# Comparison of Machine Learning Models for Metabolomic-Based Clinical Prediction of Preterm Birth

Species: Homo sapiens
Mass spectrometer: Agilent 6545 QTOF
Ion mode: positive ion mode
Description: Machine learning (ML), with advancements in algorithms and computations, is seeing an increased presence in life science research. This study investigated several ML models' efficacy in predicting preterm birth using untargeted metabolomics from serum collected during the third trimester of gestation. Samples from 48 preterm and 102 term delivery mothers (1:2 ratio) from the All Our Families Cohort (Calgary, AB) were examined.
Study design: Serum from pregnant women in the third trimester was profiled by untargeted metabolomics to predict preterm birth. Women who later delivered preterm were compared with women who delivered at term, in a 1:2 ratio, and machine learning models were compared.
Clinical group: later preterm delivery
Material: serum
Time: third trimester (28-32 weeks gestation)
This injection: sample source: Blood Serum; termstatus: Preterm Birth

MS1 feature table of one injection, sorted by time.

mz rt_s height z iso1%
100.112 401 3.7e2 - -
109.101 401 3.4e2 - -
369.186 402 3.4e2 - -
183.101 402 2.9e2 - -
313.161 402 7.9e2 - -
325.160 403 2.9e2 - -
134.118 403 3.1e2 - -
263.161 404 9.4e2 - -
360.211 404 6.6e2 - -
697.432 404 4.5e2 - -
86.517 404 3.2e2 - -
375.234 404 5.9e2 - -
251.125 404 3.9e2 - -
271.115 404 3.8e2 - -
112.966 405 3.4e2 - -
82.022 405 3.4e2 - -
140.068 405 3.1e2 - -
208.133 405 6.4e2 - -
943.989 405 3.0e2 - -
89.940 405 3.7e2 - -
253.140 405 2.9e2 - -
382.224 406 8.5e2 2 44
69.515 407 4.0e2 - -
741.458 407 2.7e2 - -
404.237 407 7.3e2 2 41
257.171 407 6.4e2 - -
237.109 407 6.1e2 - -
226.973 407 3.5e2 - -
114.965 407 2.6e2 - -
334.237 408 8.5e2 - -
419.260 408 3.3e2 - -
219.175 408 3.4e2 - -
369.187 408 3.2e2 - -
193.119 409 4.4e2 - -
82.022 409 4.4e2 - -
117.960 409 2.9e2 - -
210.146 409 7.4e2 - -
426.250 410 7.3e2 - -
448.765 411 2.9e2 - -
114.965 412 2.6e2 - -
389.213 413 3.2e2 - -
205.120 413 7.0e2 - -
448.263 413 5.7e2 - -
315.177 413 5.1e2 - -
80.993 413 3.2e2 - -
86.517 414 3.0e2 - -
492.289 415 3.5e2 - -
293.171 415 3.1e2 - -
470.276 415 5.5e2 - -
241.074 415 8.6e2 - -
195.138 415 6.7e2 - -
271.150 416 3.2e2 - -
203.127 416 6.7e2 - -
230.175 416 4.3e2 - -
132.549 416 3.0e2 - -
142.056 416 4.9e2 - -
223.094 417 3.0e2 - -
117.960 417 3.0e2 - -
82.021 417 4.3e2 - -
339.140 417 4.1e2 - -
251.162 418 3.4e2 - -
69.994 418 3.3e2 - -
279.039 418 3.6e2 - -
140.068 418 3.2e2 - -
323.146 418 4.5e2 - -
104.008 419 2.6e2 - -
299.109 419 1.1e3 - -
193.119 419 2.8e2 - -
195.149 419 4.8e2 - -
313.161 419 3.1e2 - -
943.988 421 3.7e2 - -
80.993 421 3.2e2 - -
253.140 421 3.8e2 - -
61.508 423 4.3e2 - -
89.939 423 3.7e2 - -
82.022 423 3.3e2 - -
214.917 423 2.6e2 - -
236.162 424 9.2e2 - -
261.110 424 5.0e2 - -
132.004 424 3.9e2 - -
69.993 424 3.2e2 - -
323.147 424 2.6e2 - -
233.114 424 3.2e2 - -
119.960 424 3.9e2 - -
117.959 424 3.3e2 - -
579.370 425 4.9e2 - -
292.152 425 3.6e2 - -
535.344 425 4.2e2 - -
381.187 425 3.3e2 - -
491.317 425 2.9e2 - -
177.006 425 2.7e2 - -
254.173 426 3.3e2 - -
279.156 426 9.3e2 - -
253.104 426 4.3e2 - -
311.145 426 2.8e2 - -
251.125 426 2.7e2 - -
623.396 427 6.4e2 - -
667.422 427 6.1e2 - -
253.177 428 3.3e2 - -
711.448 428 3.8e2 - -
263.125 428 3.7e2 - -
389.733 428 3.3e2 - -
341.193 429 1.1e3 - -
490.296 429 2.8e2 - -
367.218 429 5.6e2 - -
80.993 429 3.8e2 - -
270.205 429 3.1e2 - -
389.233 430 7.1e2 - -
411.747 430 3.4e2 - -
205.120 430 1.0e3 - -
163.075 430 5.3e2 - -
86.517 430 4.0e2 - -
112.967 431 3.3e2 - -
329.104 431 9.5e2 - -
227.059 431 8.1e2 - -
328.096 431 7.1e2 - -
171.102 431 5.7e2 - -
294.158 431 5.7e2 - -
433.760 431 3.8e2 - -
359.137 431 8.6e2 - -
411.245 431 8.5e2 - -
593.326 431 7.9e2 - -
185.569 431 7.1e2 - -
382.144 431 4.9e2 - -
455.271 432 7.8e2 - -
301.198 432 5.4e2 - -
125.095 432 4.0e2 - -
433.258 432 8.2e2 - -
239.163 432 5.0e2 - -
263.161 432 3.9e2 - -
300.175 432 3.0e2 - -
249.146 432 3.8e2 - -
477.284 433 6.6e2 2 53
158.153 433 4.0e2 - -
455.773 433 3.8e2 - -
181.086 433 5.5e2 - -
311.145 433 4.0e2 - -
373.218 433 3.7e2 - -
943.990 433 2.9e2 - -
122.019 433 2.7e2 - -
223.096 434 6.5e2 - -
499.297 434 5.0e2 - -
184.986 434 3.0e2 - -
117.959 434 3.6e2 - -
82.022 434 3.5e2 - -
124.087 434 2.8e2 - -
160.544 434 2.7e2 - -
521.311 434 4.2e2 - -
266.146 435 4.2e2 - -
499.799 435 3.6e2 - -
369.187 435 3.8e2 - -
127.112 435 6.7e2 - -
131.001 436 9.3e2 - -
188.000 436 7.0e2 - -
170.083 436 6.9e2 - -
320.101 436 4.1e2 - -
291.156 436 3.6e2 - -
327.141 436 7.8e2 - -
345.224 436 7.0e2 - -
238.133 436 6.5e2 - -
219.159 436 5.9e2 - -
543.323 436 3.5e2 - -
132.004 436 3.0e2 - -
150.072 436 4.3e2 - -
263.123 437 3.9e2 - -
313.096 437 3.6e2 - -
99.003 437 3.0e2 - -
172.028 437 2.7e2 - -
209.114 437 3.5e2 - -
111.968 437 3.1e2 - -
69.515 438 3.4e2 - -
445.276 439 3.2e2 - -
265.177 439 5.6e2 - -
119.960 439 4.1e2 - -
122.096 440 4.2e2 - -
389.249 440 9.4e2 - -
301.117 440 6.7e2 - -
433.275 440 6.7e2 - -
351.177 440 3.2e2 - -
213.146 441 1.0e3 - -
521.326 441 3.4e2 - -
124.087 441 3.0e2 - -
89.940 441 4.0e2 - -
122.019 441 3.1e2 - -
90.976 441 2.9e2 - -
477.300 441 4.6e2 - -
317.279 441 3.7e2 - -
943.987 442 3.2e2 - -
159.964 442 3.1e2 - -
243.055 443 3.3e2 - -
111.968 443 3.3e2 - -
265.141 443 2.8e2 - -
99.003 443 3.1e2 - -
205.143 444 4.0e2 - -
132.004 445 4.2e2 - -
327.139 445 2.3e2 - -
263.123 446 1.0e3 - -
251.125 446 7.9e2 - -
325.092 446 3.3e2 - -
230.143 446 6.7e2 - -
237.109 446 4.9e2 - -
145.122 446 4.3e2 - -
293.082 446 4.1e2 - -
266.172 446 4.0e2 - -
367.172 446 3.9e2 - -
459.292 446 1.0e3 1 26
309.128 446 9.9e2 - -
109.101 446 7.2e2 - -
461.268 446 5.2e2 - -
240.129 446 4.9e2 - -
247.122 446 4.7e2 - -
349.203 446 3.4e2 - -
538.252 446 1.1e3 - -
172.028 446 9.6e2 - -
319.082 446 9.1e2 - -
371.097 446 7.6e2 - -
511.233 446 5.9e2 - -
190.000 446 5.5e2 - -
309.166 446 3.9e2 - -
257.106 446 3.8e2 - -
388.087 446 3.5e2 - -
281.134 446 3.5e2 - -
481.274 446 3.4e2 - -
57.069 447 8.8e2 - -
313.096 447 7.4e2 - -
175.080 447 4.8e2 - -
279.156 447 3.7e2 - -
293.171 447 5.4e2 - -
112.990 447 4.7e2 - -
369.187 447 4.7e2 - -
378.058 447 2.9e2 - -
245.115 448 4.1e2 - -
124.087 448 3.0e2 - -
307.151 449 3.6e2 - -
385.182 449 5.8e2 - -
249.145 449 3.5e2 - -
293.135 450 3.8e2 - -
315.177 450 2.7e2 - -
359.203 450 2.5e2 - -
237.146 450 5.0e2 - -
311.146 451 3.8e2 - -
211.130 451 5.6e2 - -
131.929 452 4.3e2 - -
369.187 452 2.7e2 - -
247.130 452 3.4e2 - -
111.968 452 3.3e2 - -
156.965 452 2.7e2 - -
122.019 452 2.7e2 - -
86.517 452 4.4e2 - -
418.253 453 6.9e2 2 47
440.767 453 4.0e2 - -
407.203 453 8.6e2 - -
484.292 453 7.6e2 - -
462.279 453 7.5e2 2 51
528.819 453 3.1e2 - -
550.331 454 4.1e2 - -
295.151 454 2.8e2 - -
207.135 454 9.7e2 - -
440.266 454 8.4e2 - -
184.169 454 8.1e2 - -
681.437 454 3.0e2 - -
484.794 454 3.5e2 - -
506.305 455 6.1e2 - -
572.344 455 3.2e2 - -
272.258 455 5.2e2 - -
374.226 455 3.9e2 - -
528.318 455 5.0e2 - -
369.187 455 2.6e2 - -
88.952 455 2.1e2 - -
158.154 456 6.5e2 - -
396.240 456 6.2e2 - -
111.968 456 2.7e2 - -
302.214 456 5.4e2 - -
239.125 456 4.3e2 - -
82.022 456 3.3e2 - -
309.145 456 4.2e2 - -
239.162 456 3.8e2 - -
99.003 456 3.0e2 - -
301.140 458 3.5e2 - -
159.963 458 2.5e2 - -
214.917 458 2.9e2 - -
247.178 458 2.5e2 - -
122.096 459 3.8e2 - -
385.182 459 3.8e2 - -
286.143 460 8.0e2 - -
277.141 460 4.7e2 - -
340.283 461 3.6e2 - -
156.965 461 2.9e2 - -
548.339 461 3.5e2 - -
315.216 461 7.3e2 - -
90.976 461 2.9e2 - -
229.199 462 4.4e2 - -
119.960 462 4.3e2 - -
203.103 462 3.5e2 - -
285.257 463 6.8e2 - -
237.146 463 2.7e2 - -
89.940 463 4.0e2 - -
279.155 464 3.0e2 - -
289.201 464 5.8e2 - -
259.093 464 5.5e2 - -
271.190 464 5.2e2 - -
184.591 464 4.0e2 - -
98.961 464 2.5e2 - -
208.133 465 8.2e2 - -
451.229 465 5.7e2 - -
351.176 466 8.2e2 - -
180.102 466 5.1e2 - -
214.917 466 2.9e2 - -
321.145 466 3.7e2 - -
112.966 468 4.2e2 - -
122.097 468 3.1e2 - -
90.976 469 3.5e2 - -
63.003 469 2.8e2 - -
349.197 470 1.0e3 - -
242.284 470 9.7e2 - -
172.169 470 3.5e2 - -
180.136 470 1.1e3 - -
251.125 471 6.7e2 - -
214.253 471 7.2e2 - -
99.003 471 2.9e2 - -
483.254 471 4.4e2 - -
112.967 471 3.6e2 - -
156.965 472 2.9e2 - -
411.197 473 2.9e2 - -
491.312 474 7.7e2 - -
579.362 474 4.9e2 - -
431.260 474 3.8e2 - -
557.339 474 5.4e2 - -
340.283 474 4.7e2 - -
601.366 474 3.6e2 - -
623.389 474 3.0e2 - -
61.508 475 4.8e2 - -
535.337 475 6.4e2 - -
447.289 475 1.0e3 1 31
503.318 475 3.3e2 - -
132.003 476 3.5e2 - -
513.313 476 5.2e2 2 71
315.213 476 4.5e2 - -
535.827 476 3.6e2 - -
469.789 476 3.6e2 - -
178.014 477 1.0e3 - -
239.162 477 4.9e2 - -
150.015 477 3.8e2 - -
158.519 477 6.9e2 - -
302.999 477 4.5e2 - -
459.068 477 4.5e2 - -
236.073 477 3.0e2 - -
403.265 477 1.1e3 - -
359.239 477 7.2e2 - -
219.047 477 6.7e2 - -
179.013 477 3.9e2 - -
171.993 477 3.3e2 - -
469.287 478 7.1e2 - -
69.515 478 3.6e2 - -
224.074 478 3.1e2 - -
156.966 478 3.5e2 - -
367.211 478 3.1e2 - -
99.003 478 3.1e2 - -
491.801 478 2.8e2 - -
369.186 479 3.0e2 - -
385.220 480 2.9e2 - -
107.950 480 5.6e2 - -
105.934 480 4.6e2 - -
943.988 480 3.8e2 - -
98.962 480 2.7e2 - -
172.169 480 5.7e2 - -
425.261 480 5.1e2 - -
82.022 481 3.6e2 - -
277.141 482 4.6e2 - -
143.958 483 2.5e2 - -
171.993 483 3.3e2 - -
90.976 483 3.0e2 - -
101.949 483 8.3e2 - -
247.130 484 4.9e2 - -
140.961 484 3.3e2 - -
223.130 484 2.7e2 - -
249.146 485 5.4e2 - -
122.020 485 2.9e2 - -
321.145 485 4.0e2 - -
307.187 486 3.0e2 - -
69.515 486 3.1e2 - -
268.264 486 2.9e2 - -
132.004 486 3.5e2 - -
99.003 486 3.0e2 - -
112.966 487 3.7e2 - -
221.151 487 8.3e2 - -
425.213 488 4.8e2 - -
61.508 488 5.0e2 - -
159.963 488 2.9e2 - -
255.156 489 7.3e2 - -
113.060 489 3.9e2 - -
369.224 491 5.9e2 - -
90.976 491 3.1e2 - -
299.181 491 4.7e2 - -
297.167 492 4.9e2 - -
257.071 492 4.4e2 - -
69.515 492 3.4e2 - -
122.020 492 3.0e2 - -
472.302 492 5.0e2 - -
414.299 492 3.6e2 - -
